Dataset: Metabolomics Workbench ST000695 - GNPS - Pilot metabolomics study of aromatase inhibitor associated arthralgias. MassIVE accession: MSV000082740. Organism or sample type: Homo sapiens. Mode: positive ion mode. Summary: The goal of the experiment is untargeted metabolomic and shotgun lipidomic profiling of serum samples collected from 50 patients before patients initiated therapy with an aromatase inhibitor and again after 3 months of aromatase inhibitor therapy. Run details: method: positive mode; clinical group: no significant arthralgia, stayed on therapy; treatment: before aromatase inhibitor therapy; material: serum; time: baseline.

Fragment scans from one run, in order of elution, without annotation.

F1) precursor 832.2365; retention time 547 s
mz,intensity
184.0744,10
221.0845,3
281.0531,7
355.0717,24
400.9846,3
415.0346,7
429.0874,5
503.1158,4
600.4731,1
601.5397,1
649.5370,4
773.5193,5
829.9008,2
832.2395,100

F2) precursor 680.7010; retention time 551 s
mz,intensity
59.0630,12
268.2950,3
367.3430,5
369.3481,12
439.2077,4
495.2690,18
551.3260,21
607.3899,33
645.5797,4
662.6481,4
662.6763,3
663.4522,75
663.5577,3
680.6966,100

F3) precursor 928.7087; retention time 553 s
mz,intensity
59.0626,2
184.0730,3
734.5618,2
745.6305,3
745.6458,4
817.5203,2
843.3897,2
869.5990,2
869.6387,17
870.3994,1
870.6944,3
901.4490,3
911.6921,2
928.7119,100

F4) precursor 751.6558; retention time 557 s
mz,intensity
59.0630,10
367.3417,2
710.3612,3
710.3851,12
733.6247,2
751.6533,100

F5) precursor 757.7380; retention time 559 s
mz,intensity
83.0873,2
100.1131,23
184.0732,3
337.2387,8
338.2437,4
355.2608,1
356.2584,2
397.2881,2
463.3775,1
696.6046,2
697.5850,18
722.6196,2
755.3026,3
757.7415,100

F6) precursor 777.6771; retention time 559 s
mz,intensity
59.0638,100
195.0368,24
578.4954,20
660.6512,15
660.6780,44
741.6287,31
742.7476,15
775.1780,24

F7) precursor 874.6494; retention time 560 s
mz,intensity
195.0347,2
217.0175,39
563.4787,2
577.5123,2
680.6179,88
874.6463,100

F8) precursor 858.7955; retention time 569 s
mz,intensity
311.2582,3
545.4608,3
547.4703,100
549.4854,36
571.4643,2
573.4828,8
575.5008,30
585.4545,3
587.4631,5
599.4977,4
601.5166,3
627.5253,3
823.6790,4
841.6850,24

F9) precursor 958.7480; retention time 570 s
mz,intensity
611.4791,1
613.4719,3
613.4957,2
623.4962,3
637.4769,1
645.4917,2
647.4999,40
649.5148,21
659.4596,2
839.4659,1
923.7199,2
941.7175,13
941.7723,2
958.7463,100

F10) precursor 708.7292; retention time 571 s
mz,intensity
59.0625,28
305.2422,9
367.3349,15
369.3459,33
369.3747,10
370.3595,17
371.3635,44
607.3914,8
663.4525,13
667.2422,26
673.5676,17
673.6042,26
691.5218,13
708.7336,100

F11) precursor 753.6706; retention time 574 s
mz,intensity
59.0626,12
467.4066,2
496.4542,3
510.4633,3
522.4569,2
535.4549,1
536.4857,3
552.4836,2
694.5092,3
753.6672,100

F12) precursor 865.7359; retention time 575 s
mz,intensity
519.4418,2
520.4421,3
543.4369,2
544.4431,3
546.4608,2
552.5065,3
565.4814,8
566.4828,15
577.5178,5
578.5192,11
591.4924,6
592.4995,16
848.7191,8
865.7331,100

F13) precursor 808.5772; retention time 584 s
mz,intensity
184.0733,8
185.0762,1
549.4837,1
577.5163,12
603.5255,1
603.5482,1
625.5143,4
749.5021,3
749.5658,1
791.7524,1
808.5804,100

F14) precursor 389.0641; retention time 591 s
mz,intensity
116.9678,28
134.9787,4
195.0361,100
371.0550,17
389.0672,4

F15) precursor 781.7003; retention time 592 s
mz,intensity
59.0639,4
184.0750,5
482.4436,7
507.4327,5
509.4566,3
510.4590,5
549.4963,3
579.5201,5
580.5307,5
722.4785,6
722.5503,3
746.6176,8
771.6346,6
781.6973,100

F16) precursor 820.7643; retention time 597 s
mz,intensity
520.4423,30
521.4506,62
522.4579,100
523.4613,97
546.4568,41
547.4641,67
548.4737,79
549.4772,89
574.4887,54
575.4931,77
576.5043,31
577.5072,42
603.5225,29
803.6979,35

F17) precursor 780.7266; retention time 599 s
mz,intensity
184.0735,5
481.4257,42
493.4252,10
495.4393,37
507.4386,100
509.4542,82
521.4546,79
523.4717,16
535.4708,93
537.4854,24
549.4872,28
563.5001,53
577.5169,22
763.6736,5

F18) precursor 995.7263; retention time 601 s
mz,intensity
116.9688,4
195.0363,100
647.4996,11
648.5081,20
649.5200,32
650.5188,53
673.5195,5
674.5259,6
695.4938,3
696.5083,5
698.5236,4
845.7407,3
978.7557,15
992.5640,4

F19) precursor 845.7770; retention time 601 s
mz,intensity
546.4598,30
547.4708,64
548.4734,91
549.4863,42
550.4896,69
571.4711,29
572.4742,59
573.4861,58
574.4888,100
576.5054,25
599.5018,26
600.5051,61
602.5205,19
828.7136,67

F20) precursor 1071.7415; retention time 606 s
mz,intensity
116.9664,5
195.0360,93
283.0392,2
295.0992,2
875.6874,4
876.6809,8
876.7131,7
877.7109,63
901.7469,4
972.7267,2
1071.7551,100

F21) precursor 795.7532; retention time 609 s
mz,intensity
495.4406,23
496.4440,35
521.4561,50
522.4597,100
523.4715,28
524.4749,52
549.4865,32
550.4907,72
551.5002,6
552.5054,13
577.5165,11
578.5217,33
778.6964,3

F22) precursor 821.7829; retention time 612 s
mz,intensity
521.4553,28
522.4594,47
523.4711,39
524.4741,67
547.4716,57
548.4744,100
549.4866,45
550.4899,85
575.5023,35
576.5056,80
577.5176,9
578.5210,22
604.5357,6
804.7122,7

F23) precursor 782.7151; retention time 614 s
mz,intensity
184.0733,44
239.2332,2
481.4241,1
495.4421,15
509.4577,54
523.4722,41
537.4868,45
551.4906,3
551.5121,6
565.5186,7
780.0737,3
782.7245,100

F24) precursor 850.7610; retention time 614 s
mz,intensity
549.4813,3
550.4844,7
551.4904,10
552.4966,11
553.5007,6
574.4860,4
575.4907,8
576.4962,14
577.5051,14
578.5103,11
579.5154,7
604.5220,3
833.7390,5
850.7640,100

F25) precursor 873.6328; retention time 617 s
mz,intensity
263.2373,8
573.4858,47
574.4887,63
575.4996,95
576.5023,100
577.5165,31
578.5196,47
599.5004,79
600.5031,92
601.5168,32
602.5189,54
838.7325,14
856.7417,87
870.9612,7

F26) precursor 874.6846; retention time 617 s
mz,intensity
573.4862,13
574.4904,41
575.4971,72
576.5044,100
577.5080,97
578.5206,27
579.5245,26
599.5024,22
600.5053,77
601.5091,88
602.5211,26
603.5242,30
839.7355,9
857.7477,71

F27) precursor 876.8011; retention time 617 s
mz,intensity
574.4921,11
575.4930,33
576.4998,67
577.5066,99
578.5124,100
579.5167,76
580.5245,21
600.5057,20
601.5084,49
602.5119,72
603.5166,66
604.5264,22
605.5296,16
859.7482,79

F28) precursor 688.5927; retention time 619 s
mz,intensity
147.1165,2
175.1487,2
179.1771,3
203.1842,2
215.1802,5
243.2157,2
305.2470,10
367.3364,28
369.3516,100
671.5638,11
671.5938,7
688.6009,30

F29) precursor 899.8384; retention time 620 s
mz,intensity
575.5012,20
576.5051,36
578.5208,17
599.5012,58
600.5042,93
601.5165,65
602.5189,100
603.5328,22
604.5354,44
625.5165,19
626.5204,43
628.5349,13
864.7488,13
882.7582,89

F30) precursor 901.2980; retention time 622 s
mz,intensity
576.5042,19
577.5111,50
578.5190,100
579.5244,95
599.5023,14
600.5052,38
601.5068,60
602.5223,33
603.5237,38
604.5338,9
605.5405,10
626.5180,26
627.5240,45
883.7645,59

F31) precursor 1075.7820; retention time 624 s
mz,intensity
116.9679,3
195.0357,99
880.7389,3
881.7319,18
1075.7838,100

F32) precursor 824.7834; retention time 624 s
mz,intensity
523.4658,14
524.4723,35
525.4755,35
549.4844,23
550.4888,84
551.4932,100
552.5035,29
553.5079,31
577.5148,6
578.5185,30
579.5223,36
807.7311,3

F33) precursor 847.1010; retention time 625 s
mz,intensity
261.2234,4
313.2723,8
547.4708,34
549.4886,73
551.5035,37
573.4856,100
575.4984,75
577.5129,30
579.5150,6
579.5345,4
601.5161,17
603.5314,6
605.5428,4
829.7150,14

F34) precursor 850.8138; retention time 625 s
mz,intensity
549.4853,20
550.4895,59
551.4938,67
552.5042,39
553.5081,38
575.5012,29
576.5043,89
577.5076,100
578.5193,42
579.5227,47
604.5349,7
605.5381,10
833.7471,7
848.0355,3

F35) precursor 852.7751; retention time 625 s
mz,intensity
550.4879,5
551.4939,11
552.4975,14
553.5046,12
554.5086,7
555.5173,4
575.4995,2
576.5078,8
577.5057,20
578.5142,26
579.5164,21
580.5259,7
581.5349,4
852.7804,100

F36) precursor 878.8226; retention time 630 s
mz,intensity
575.4992,7
576.5052,25
577.5075,73
578.5118,98
579.5184,100
580.5258,68
581.5279,40
602.5219,19
603.5228,58
604.5264,89
605.5291,63
606.5439,10
607.5447,7
861.7691,23

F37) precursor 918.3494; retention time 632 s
mz,intensity
612.8835,12
613.8893,100
614.8943,11
918.3475,98

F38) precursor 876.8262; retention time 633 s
mz,intensity
552.5037,4
553.5053,5
575.5010,29
576.5049,79
577.5096,100
578.5201,72
579.5229,75
601.5164,21
602.5203,78
603.5241,96
604.5350,11
605.5380,14
859.7610,25
873.9683,4

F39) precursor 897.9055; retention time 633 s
mz,intensity
552.5137,23
575.4998,35
576.4993,75
577.5104,100
578.5069,22
578.5255,51
579.5233,76
600.4975,27
601.5201,24
602.5204,78
603.5246,84
605.5386,26
624.5111,20
880.8501,40

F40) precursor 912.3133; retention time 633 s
mz,intensity
589.5193,4
591.5329,10
607.8519,17
608.8620,25
609.8658,17
610.8725,14
611.8734,11
612.8755,6
627.5331,3
649.5099,3
894.8661,4
905.7294,9
905.7667,11
912.3126,100

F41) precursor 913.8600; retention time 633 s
mz,intensity
566.5221,19
591.5336,53
592.5370,100
610.8707,14
613.5201,15
614.5193,27
615.6273,13
616.5419,12
625.5143,14
626.5229,26
633.6339,15
640.5396,12
895.8658,96
896.7776,42

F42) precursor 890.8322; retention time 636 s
mz,intensity
575.5002,16
577.5109,14
589.5132,26
590.5204,73
591.5223,100
592.5356,44
593.5394,58
602.5179,37
603.5239,60
604.5386,21
605.5364,24
616.5314,17
617.5411,24
873.7703,20

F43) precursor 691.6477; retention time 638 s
mz,intensity
147.1168,2
161.1324,3
369.3510,79
370.3547,100
674.5926,2

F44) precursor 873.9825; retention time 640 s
mz,intensity
574.4875,33
574.5793,37
574.6008,40
575.5026,88
576.5013,100
576.6075,43
577.5148,21
578.5164,26
599.5038,38
600.5067,85
600.5963,16
601.5081,23
856.7455,20
856.8519,43

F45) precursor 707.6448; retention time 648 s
mz,intensity
59.0631,35
257.2183,1
273.2599,2
287.2792,1
339.1784,1
369.3493,14
690.3770,1
690.7089,1
707.6412,100

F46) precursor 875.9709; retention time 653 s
mz,intensity
575.5001,47
576.5029,100
577.5150,40
578.5217,79
601.5141,44
602.5181,82
602.6243,7
603.5334,5
604.5357,16
840.7748,3
858.7622,24
858.8340,4
858.8667,5
872.9791,4

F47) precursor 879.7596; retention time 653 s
mz,intensity
551.5010,2
552.5020,4
577.5168,59
578.5202,89
579.5321,57
580.5349,87
605.5479,60
606.5510,100
608.5652,2
862.7913,4
876.9924,3

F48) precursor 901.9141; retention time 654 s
mz,intensity
252.2715,11
579.5297,8
600.5062,11
600.6013,9
601.5137,43
602.5166,100
602.6191,87
603.5271,25
604.5344,58
628.5327,16
883.7601,32
884.7791,17
884.8739,42
898.8475,9

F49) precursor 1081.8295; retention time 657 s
mz,intensity
116.9657,3
195.0358,72
369.3531,4
370.3562,4
371.3597,3
1021.9480,4
1081.8293,100

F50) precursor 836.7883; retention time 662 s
mz,intensity
184.0730,4
537.5230,60
549.4866,2
551.5021,5
563.5391,100
565.5564,6
577.5177,18
591.5665,4
819.7773,16

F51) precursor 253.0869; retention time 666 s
mz,intensity
59.0623,41
114.9536,4
116.9676,71
134.9790,4
152.9889,2
195.0347,100
253.0884,11

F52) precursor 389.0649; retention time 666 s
mz,intensity
116.9679,24
134.9778,4
195.0352,100
371.0526,21
389.0633,9

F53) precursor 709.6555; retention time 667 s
mz,intensity
59.0636,29
195.0387,5
649.1412,9
664.4787,7
709.6559,100

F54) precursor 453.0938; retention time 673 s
mz,intensity
217.0173,34
259.0654,100
453.0915,24

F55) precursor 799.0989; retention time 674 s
mz,intensity
217.0163,42
393.0340,3
411.0453,100
605.0702,31
799.1022,17

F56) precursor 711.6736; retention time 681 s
mz,intensity
59.0635,100
195.0347,22
217.0173,13
369.3511,9
411.0508,51
670.2274,12

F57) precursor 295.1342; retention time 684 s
mz,intensity
116.9680,40
134.9780,5
152.9891,2
195.0358,83
237.0831,100
295.1359,4

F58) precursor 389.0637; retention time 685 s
mz,intensity
116.9682,24
134.9788,3
195.0357,100
371.0526,20
389.0641,7

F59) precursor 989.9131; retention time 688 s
mz,intensity
59.0620,2
577.5347,2
604.5496,2
685.6056,2
689.6349,5
690.6437,13
691.6534,4
692.6643,3
715.6574,2
716.6696,3
908.5746,2
924.5652,3
972.9083,2
989.9183,100

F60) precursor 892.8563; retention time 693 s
mz,intensity
577.5116,16
591.5655,31
593.5829,71
605.5557,13
619.5977,100
621.6165,22
647.6246,16
834.5932,14
845.6484,6
857.6931,16
857.7219,8
875.8121,9
875.8481,12
892.8639,85
